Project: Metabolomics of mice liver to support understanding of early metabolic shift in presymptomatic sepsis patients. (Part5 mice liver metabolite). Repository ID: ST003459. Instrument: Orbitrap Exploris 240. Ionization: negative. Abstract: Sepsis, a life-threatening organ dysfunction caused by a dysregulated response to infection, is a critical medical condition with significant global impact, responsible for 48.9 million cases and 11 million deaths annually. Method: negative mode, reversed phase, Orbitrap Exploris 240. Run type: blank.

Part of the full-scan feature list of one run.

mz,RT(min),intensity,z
417.849,12.28,3.4e4,-
100.905,12.28,2.7e4,-
209.919,12.29,4.1e4,-
192.890,12.29,3.5e4,-
731.720,12.29,3.2e4,-
154.974,12.29,3.1e4,-
519.778,12.29,2.9e4,-
189.940,12.29,2.8e4,-
276.896,12.29,2.7e4,-
324.908,12.29,2.6e4,-
414.851,12.29,2.5e4,-
216.870,12.30,4.2e4,-
463.890,12.30,3.8e4,-
385.163,12.30,3.4e4,-
259.872,12.30,2.8e4,-
257.913,12.30,2.7e4,-
579.811,12.31,3.2e4,-
248.922,12.31,3.2e4,-
146.942,12.31,3.0e4,-
468.816,12.31,2.9e4,-
403.849,12.31,2.4e4,-
319.890,12.33,3.2e4,-
212.921,12.34,6.1e4,-
384.874,12.34,4.7e4,-
202.929,12.34,3.9e4,-
330.899,12.34,3.8e4,-
261.881,12.34,3.8e4,-
228.897,12.34,3.4e4,-
350.858,12.34,3.3e4,-
455.786,12.34,2.9e4,-
328.891,12.34,2.6e4,-
292.883,12.35,4.3e4,-
143.914,12.35,3.7e4,-
181.907,12.35,3.5e4,-
433.871,12.35,3.5e4,-
667.704,12.35,3.4e4,-
187.873,12.35,2.8e4,-
561.866,12.35,2.5e4,-
233.890,12.36,4.0e4,-
173.876,12.36,2.7e4,-
612.750,12.36,2.6e4,-
340.203,12.36,2.6e4,-
497.814,12.36,2.6e4,-
673.706,12.37,2.8e4,-
602.766,12.37,2.6e4,-
274.960,12.38,3.7e4,-
225.799,12.38,3.1e4,-
426.104,12.38,2.4e4,-
339.807,12.39,4.4e4,-
188.888,12.40,4.7e4,-
464.164,12.40,3.9e4,-
553.876,12.40,3.7e4,-
418.846,12.40,3.4e4,-
190.924,12.40,2.9e4,-
267.935,12.40,2.6e4,-
526.183,12.40,2.5e4,-
266.896,12.41,4.5e4,-
157.863,12.41,3.8e4,-
744.787,12.41,3.6e4,-
318.798,12.41,3.2e4,-
541.824,12.41,2.4e4,-
175.962,12.42,5.3e4,-
464.803,12.42,3.6e4,-
186.934,12.42,3.5e4,-
154.974,12.42,3.1e4,-
219.845,12.44,5.0e4,-
679.706,12.44,3.2e4,-
141.936,12.44,3.1e4,-
227.887,12.44,2.4e4,-
147.939,12.45,3.8e4,-
525.771,12.45,3.7e4,-
617.769,12.45,3.3e4,-
544.819,12.45,3.2e4,-
594.838,12.45,3.2e4,-
342.825,12.45,3.1e4,-
669.750,12.45,2.7e4,-
321.872,12.45,2.7e4,-
220.945,12.45,2.5e4,-
224.909,12.46,4.2e4,-
257.920,12.46,3.3e4,-
192.890,12.46,3.3e4,-
75.009,12.46,3.2e4,-
191.937,12.46,2.8e4,-
539.826,12.46,2.7e4,-
363.882,12.46,2.6e4,-
489.826,12.47,4.8e4,-
372.901,12.47,4.2e4,-
126.905,12.47,2.4e4,-
199.887,12.48,4.0e4,-
553.876,12.48,3.4e4,-
561.866,12.48,2.8e4,-
754.740,12.49,4.1e4,-
336.846,12.49,2.9e4,-
318.872,12.49,2.3e4,-
390.872,12.50,5.1e4,-
414.851,12.50,3.4e4,-
214.926,12.50,3.3e4,-
477.778,12.50,3.1e4,-
450.843,12.50,2.7e4,-
319.890,12.50,2.5e4,-
394.818,12.50,2.5e4,-
162.934,12.51,5.2e4,-
114.949,12.51,3.9e4,-
344.864,12.51,3.4e4,-
527.808,12.51,2.8e4,-
468.816,12.52,3.2e4,-
526.810,12.52,3.1e4,-
437.814,12.52,3.1e4,-
328.891,12.52,2.9e4,-
463.891,12.52,2.9e4,-
557.871,12.53,5.2e4,-
426.829,12.53,4.6e4,-
304.915,12.53,3.7e4,-
187.098,12.53,3.2e4,-
178.904,12.53,3.2e4,-
402.851,12.53,2.6e4,-
191.932,12.55,5.8e4,-
165.894,12.55,3.7e4,-
495.791,12.55,2.9e4,-
426.103,12.56,2.8e4,-
388.889,12.56,2.6e4,-
349.867,12.57,6.1e4,-
278.890,12.57,4.0e4,-
624.753,12.57,3.4e4,-
293.179,12.57,2.7e4,-
466.796,12.57,2.4e4,-
308.864,12.58,4.6e4,-
101.981,12.58,4.4e4,-
321.872,12.58,3.2e4,-
155.897,12.58,3.1e4,-
276.896,12.58,2.6e4,-
168.836,12.58,2.6e4,-
654.806,12.59,4.3e4,-
594.839,12.59,3.6e4,-
744.785,12.59,3.4e4,-
117.000,12.59,3.1e4,-
136.872,12.59,2.7e4,-
262.858,12.60,3.6e4,-
204.974,12.60,3.5e4,-
324.846,12.60,3.5e4,-
147.942,12.60,3.4e4,-
123.911,12.60,3.1e4,-
191.946,12.60,2.4e4,-
147.935,12.61,4.3e4,-
131.935,12.61,3.6e4,-
235.827,12.61,3.6e4,-
722.793,12.61,3.1e4,-
527.808,12.62,4.1e4,-
297.925,12.62,3.7e4,-
654.721,12.62,3.6e4,-
641.777,12.62,3.3e4,-
148.939,12.62,3.2e4,-
239.870,12.62,2.7e4,-
159.947,12.62,2.7e4,-
462.877,12.63,4.7e4,-
256.867,12.63,3.3e4,-
597.790,12.63,3.0e4,-
561.865,12.63,2.9e4,-
602.764,12.63,2.7e4,-
385.163,12.63,2.6e4,-
237.959,12.63,2.6e4,-
102.934,12.64,8.7e4,-
100.953,12.64,2.9e4,-
227.887,12.64,2.5e4,-
187.873,12.64,2.5e4,-
259.872,12.64,2.4e4,-
793.691,12.65,4.3e4,-
215.862,12.65,3.0e4,-
330.899,12.65,2.7e4,-
483.792,12.65,2.7e4,-
358.841,12.67,4.9e4,-
191.931,12.67,4.4e4,-
209.928,12.67,2.6e4,-
477.778,12.67,2.4e4,-
579.812,12.68,4.1e4,-
437.814,12.68,4.0e4,-
365.884,12.68,3.9e4,-
274.960,12.68,3.8e4,-
324.908,12.68,3.4e4,-
261.881,12.68,3.1e4,-
204.018,12.69,4.6e4,-
464.163,12.69,3.5e4,-
290.890,12.69,3.4e4,-
340.203,12.69,3.4e4,-
669.749,12.69,3.2e4,-
236.880,12.69,2.9e4,-
480.793,12.69,2.9e4,-
128.871,12.69,2.8e4,-
318.798,12.69,2.7e4,-
130.984,12.69,2.7e4,-
234.932,12.69,2.7e4,-
189.889,12.69,2.4e4,-
339.807,12.70,4.7e4,-
203.074,12.70,3.8e4,-
617.767,12.70,3.7e4,-
159.887,12.70,3.5e4,-
248.922,12.70,3.4e4,-
367.877,12.70,3.3e4,-
474.781,12.70,3.3e4,-
327.906,12.70,3.1e4,-
